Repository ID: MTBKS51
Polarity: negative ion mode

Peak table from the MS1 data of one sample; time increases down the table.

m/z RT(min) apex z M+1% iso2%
339.203 17.74 1.5e1 - - -
218.827 17.74 1.1e1 - - -
760.610 17.75 2.6e1 - - -
201.856 17.75 2.4e1 - - -
614.430 17.75 1.4e1 - - -
887.701 17.77 1.3e1 - - -
707.478 17.77 8.1e0 - - -
135.897 17.78 3.3e1 - - -
572.430 17.78 2.2e1 - - -
925.230 17.78 1.8e1 - - -
150.890 17.78 1.5e1 - - -
225.796 17.79 1.9e1 - - -
141.920 17.79 1.2e1 - - -
142.944 17.84 3.0e1 - - -
200.808 17.87 2.5e1 - - -
118.901 17.88 2.1e1 - - -
299.730 17.88 1.9e1 - - -
260.777 17.89 3.8e1 - - -
281.758 17.89 2.6e1 - - -
122.894 17.89 2.8e1 - - -
157.863 17.90 2.9e1 - - -
123.901 17.90 2.1e1 - - -
425.696 17.90 2.1e1 - - -
179.846 17.91 3.3e1 - - -
739.543 17.91 1.4e1 - - -
289.800 17.92 3.0e1 - - -
371.751 17.92 1.4e1 - - -
138.870 17.93 3.8e1 - - -
112.986 17.93 3.5e1 - - -
209.831 17.93 3.1e1 - - -
135.904 17.93 3.0e1 - - -
714.608 17.94 3.1e1 - - -
230.867 17.94 2.3e1 - - -
790.551 17.94 2.2e1 - - -
782.540 17.94 1.8e1 - - -
562.687 17.94 3.6e1 - - -
252.832 17.94 3.5e1 - - -
788.531 17.94 2.4e1 - - -
699.637 17.94 2.0e1 - - -
162.934 17.94 1.6e1 - - -
